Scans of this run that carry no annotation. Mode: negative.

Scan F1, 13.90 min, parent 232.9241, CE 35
83.0488	90
96.9685	66
98.9534	45
153.0533	45
210.9172	98
214.8824	101
214.9127	1000
232.9241	789

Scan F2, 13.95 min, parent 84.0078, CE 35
50.4713	948
57.0669	856
60.8818	1000
70.0419	934

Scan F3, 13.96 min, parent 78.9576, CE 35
73.0717	13
78.9576	1000

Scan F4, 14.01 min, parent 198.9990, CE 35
58.9925	216
68.9943	271
78.9575	58
128.9954	1000
130.9911	30
146.9862	149
154.9587	63
176.9413	55
180.9414	27
180.9551	33

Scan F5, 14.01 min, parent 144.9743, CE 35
56.9944	1000
60.9916	69
78.9574	69
82.9953	53
83.0489	94
97.0695	46
100.9841	111
101.0594	182

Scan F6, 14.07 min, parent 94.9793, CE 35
76.9686	1000
94.9792	700

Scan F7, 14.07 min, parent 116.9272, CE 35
59.0123	7
60.9917	150
72.9683	55
73.0281	67
74.9923	24
90.9702	10
99.0075	12
99.9243	198
100.9247	9
116.9272	1000

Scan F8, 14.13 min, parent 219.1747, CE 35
78.9577	18
219.1748	1000

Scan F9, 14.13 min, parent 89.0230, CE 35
60.9913	25
71.0120	31
89.0230	1000

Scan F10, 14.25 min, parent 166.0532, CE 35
60.9917	21
68.9944	128
79.9559	370
80.9638	35
122.0321	8
122.9663	66
140.9765	30
166.0532	1000

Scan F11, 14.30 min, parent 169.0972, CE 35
71.0126	131
78.9576	182
87.9597	77
124.1467	85
125.0960	109
142.1216	92
169.0973	1000

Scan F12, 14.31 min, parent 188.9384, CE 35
56.9945	668
59.9842	87
69.9426	39
74.9925	51
102.0547	60
114.9636	98
148.9604	265
188.9383	1000

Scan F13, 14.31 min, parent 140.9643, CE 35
56.9942	21
74.9924	1000
75.9931	67
140.9641	30

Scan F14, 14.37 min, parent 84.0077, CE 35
52.9118	814
69.1150	751
72.4361	821
82.3167	1000

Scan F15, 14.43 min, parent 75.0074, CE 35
72.9921	35
75.0073	1000

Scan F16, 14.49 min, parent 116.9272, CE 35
59.0123	12
60.9917	167
72.9684	67
73.0281	79
74.9923	24
77.0242	8
99.9244	161
116.9272	1000

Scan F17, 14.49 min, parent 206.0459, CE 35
56.9945	71
74.9924	128
79.9563	57
98.0871	26
140.9647	86
158.9751	35
162.9592	32
166.0532	1000
188.9393	50

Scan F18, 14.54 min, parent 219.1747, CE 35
78.9575	6
219.1747	1000

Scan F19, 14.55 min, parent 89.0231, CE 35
54.3587	21
59.0124	26
67.8391	24
72.7452	26
89.0230	1000

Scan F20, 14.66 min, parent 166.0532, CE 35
56.9944	7
60.9917	22
68.9944	124
79.9559	354
80.9637	29
122.0314	12
122.9662	65
140.9769	33
166.0532	1000

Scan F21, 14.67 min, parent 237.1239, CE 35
61.9870	37
77.9239	21
78.9576	63
94.9790	24
166.0531	122
193.1330	118
200.8996	29
218.9093	47
237.1238	1000

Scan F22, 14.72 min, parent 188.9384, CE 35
56.9944	640
59.9839	159
63.9588	34
74.9922	44
114.9637	190
148.9610	229
188.9382	1000

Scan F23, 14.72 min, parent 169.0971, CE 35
73.1001	54
74.0229	65
94.9918	62
125.0961	133
169.0973	1000

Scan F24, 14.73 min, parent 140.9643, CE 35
56.9945	24
60.9915	20
74.9924	1000
75.9932	81
140.9642	39

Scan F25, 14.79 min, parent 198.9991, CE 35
58.9925	252
68.9943	326
78.9577	79
128.9955	1000
146.9863	163
154.9585	102
172.9752	30
176.9409	44
180.9425	26

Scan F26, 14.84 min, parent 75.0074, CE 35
59.9746	26
72.9920	47
73.0281	60
75.0074	1000

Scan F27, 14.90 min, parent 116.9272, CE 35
60.9917	226
72.9683	91
73.0241	14
73.0281	98
74.9923	29
90.9698	21
99.9244	162
116.9272	1000

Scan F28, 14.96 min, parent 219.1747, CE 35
78.9577	7
219.1747	1000

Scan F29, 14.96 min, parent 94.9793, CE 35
76.9686	1000
94.9793	654

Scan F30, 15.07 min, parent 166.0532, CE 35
60.9917	21
68.9943	124
79.9559	394
80.9638	30
122.0313	10
122.9661	76
140.9767	37
166.0531	1000

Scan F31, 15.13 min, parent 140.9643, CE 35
56.9945	30
74.9924	1000
75.9931	71
117.0395	23
140.9647	21

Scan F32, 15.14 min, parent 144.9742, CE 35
56.9944	1000
60.9918	98
83.0488	80
100.9843	181
101.0595	79
132.0239	39

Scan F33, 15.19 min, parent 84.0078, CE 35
50.0032	719
56.8048	820
62.2624	1000
69.2411	863

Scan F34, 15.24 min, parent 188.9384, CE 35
56.9944	654
59.9839	107
61.0254	27
74.9924	34
82.9735	35
88.9677	29
93.9047	33
99.0407	43
104.0267	31
114.9638	108
148.9611	171
162.9596	37
188.9382	1000

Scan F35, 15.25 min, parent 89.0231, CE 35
59.0125	176
68.9328	62
74.9893	1000
75.9610	173

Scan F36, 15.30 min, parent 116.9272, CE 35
59.0123	13
60.9917	217
72.9684	83
73.0281	101
74.9922	33
90.9699	14
99.0071	12
99.9244	162
116.9272	1000

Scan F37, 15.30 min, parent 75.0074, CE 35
51.2275	26
53.5051	24
59.1073	30
63.3614	31
64.7983	35
72.9916	44
73.0279	41
75.0073	1000

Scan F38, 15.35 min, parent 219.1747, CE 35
219.0905	14
219.1401	7
219.1747	1000
219.2122	7
219.2180	11
219.2482	8
219.2721	6

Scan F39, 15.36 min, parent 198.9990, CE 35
58.9925	225
68.9943	271
78.9577	35
128.9955	1000
130.9912	27
146.9863	145
154.9587	83
176.9409	46
180.9560	23

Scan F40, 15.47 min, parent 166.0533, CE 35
60.9918	30
68.9943	135
79.9559	365
80.9638	33
122.0312	11
122.9662	98
140.9767	48
166.0531	1000

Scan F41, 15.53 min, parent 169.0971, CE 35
63.9276	62
99.9009	86
114.9015	80
125.0956	118
150.9379	80
169.0970	1000

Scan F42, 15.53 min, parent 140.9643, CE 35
56.9944	35
74.9924	1000
75.9933	65

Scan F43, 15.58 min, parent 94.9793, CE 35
76.9686	1000
94.9792	638

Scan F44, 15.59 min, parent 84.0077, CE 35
56.3443	1000
68.4001	847

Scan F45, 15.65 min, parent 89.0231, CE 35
56.0487	61
59.0125	210
72.9918	74
74.9894	1000
75.9608	138

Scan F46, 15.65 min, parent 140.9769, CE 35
56.9944	62
74.9924	1000
75.9933	59
122.9657	24

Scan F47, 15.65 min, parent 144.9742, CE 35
56.9944	1000
60.9918	133
83.0490	80
99.0416	72
100.9844	145
101.0594	90

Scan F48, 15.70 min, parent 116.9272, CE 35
59.0124	18
60.9917	297
72.9683	96
73.0281	135
74.9922	31
99.0070	10
99.9243	162
116.9272	1000

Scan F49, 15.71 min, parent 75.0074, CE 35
50.7328	26
51.1230	21
53.9609	27
60.2140	24
71.7727	28
72.9918	70
73.0279	29
75.0074	1000

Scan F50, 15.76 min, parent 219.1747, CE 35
219.0832	9
219.1320	6
219.1393	9
219.1747	1000
219.2542	10

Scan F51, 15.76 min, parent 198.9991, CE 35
58.9925	224
68.9944	262
128.9955	1000
129.0325	21
130.9914	23
146.9864	142
154.9583	108
176.9410	44

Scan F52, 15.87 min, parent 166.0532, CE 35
56.9943	17
60.9917	57
68.9943	131
79.9559	339
80.9638	33
96.9869	7
122.0314	14
122.9663	179
140.9768	93
166.0531	1000

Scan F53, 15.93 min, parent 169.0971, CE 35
71.0125	128
169.0972	1000

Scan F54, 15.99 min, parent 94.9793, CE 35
76.9686	1000
94.9792	665

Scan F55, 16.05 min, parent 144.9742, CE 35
56.9944	1000
60.9918	124
99.0414	46
100.9842	173
101.0595	24

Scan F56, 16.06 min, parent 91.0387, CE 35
59.0124	208
72.9916	92
74.9893	1000
75.9607	110
88.1165	67

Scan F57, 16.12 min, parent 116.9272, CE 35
59.0125	20
60.9918	394
72.9684	147
73.0281	198
74.9924	25
99.9244	246
116.9272	1000

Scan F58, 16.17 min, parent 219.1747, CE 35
219.0903	15
219.1402	9
219.1747	1000
219.2118	6
219.2180	9
219.2702	9

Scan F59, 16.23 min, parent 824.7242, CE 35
80.8784	147
145.1185	171
159.8195	186
188.9391	298
243.0293	162
243.9493	168
400.8689	336
457.7737	211
506.8326	391
540.5684	208
612.7914	1000
718.7557	243

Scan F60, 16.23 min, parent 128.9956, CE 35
58.9925	705
68.9944	732
75.9817	26
85.0281	61
121.0536	29
128.9955	1000

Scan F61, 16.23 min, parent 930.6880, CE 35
493.7006	205
612.7931	349
618.0005	216
694.8919	216
718.7573	1000
765.0275	236
854.7085	230

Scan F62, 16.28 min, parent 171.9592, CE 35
65.9948	768
154.9468	1000
154.9595	379

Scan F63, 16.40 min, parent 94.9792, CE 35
76.9686	1000
94.9792	761

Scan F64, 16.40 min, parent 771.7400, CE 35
55.9820	343
66.0744	355
66.9542	298
69.9550	300
119.1617	377
148.9693	364
155.1104	338
188.9385	548
235.8555	379
398.2562	438
434.7725	524
503.5032	427
582.6149	530
612.7992	1000
616.4014	455

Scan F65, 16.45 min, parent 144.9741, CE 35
56.9944	1000
60.9917	124
100.9842	187

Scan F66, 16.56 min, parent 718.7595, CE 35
56.9944	52
131.1307	35
135.8650	35
154.8894	34
188.9382	418
206.9492	136
208.9058	39
294.9030	92
308.8846	41
312.9122	47
400.8672	1000
506.8309	960
559.8138	59
612.7986	413

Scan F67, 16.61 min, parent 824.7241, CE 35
68.0900	51
88.0123	28
138.1038	28
188.9384	85
294.9030	56
400.8671	241
506.8314	353
561.8115	42
604.9926	35
612.7948	1000
718.7605	260

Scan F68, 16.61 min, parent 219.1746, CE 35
219.0895	14
219.1405	6
219.1508	5
219.1748	1000
219.2112	8
219.2157	6
219.2690	10

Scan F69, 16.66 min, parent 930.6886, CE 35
232.1212	49
346.8499	62
383.8024	60
400.8653	137
475.7682	56
506.8291	112
539.8589	61
612.7939	609
629.0815	59
718.7595	1000
824.7254	459
912.7806	78

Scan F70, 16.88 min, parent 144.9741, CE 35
56.9944	1000
60.9917	144
100.9842	184

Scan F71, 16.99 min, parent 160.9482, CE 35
60.9917	1000
72.9683	652
116.9582	143

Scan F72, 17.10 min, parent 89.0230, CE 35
59.0125	196
60.7876	71
67.1519	64
69.3741	58
74.9894	1000
75.9608	104

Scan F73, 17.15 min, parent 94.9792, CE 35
76.9686	1000
94.9792	761

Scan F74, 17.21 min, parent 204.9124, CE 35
56.9944	753
59.9839	139
72.9684	81
82.9739	17
114.9636	207
130.9378	25
204.9124	1000

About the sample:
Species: Mus musculus
MS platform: Thermo Q Exactive Orbitrap
This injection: treatment: 13C-glucose infusion of dam for 3 hours; health: normal pregnancy (euglycemic); time: embryonic day 10; genotype: wild type dam; material: fetal brain; chromatography: HILIC; SeQuant ZIC-HILIC (150 x 2.1mm,5um)
Dataset: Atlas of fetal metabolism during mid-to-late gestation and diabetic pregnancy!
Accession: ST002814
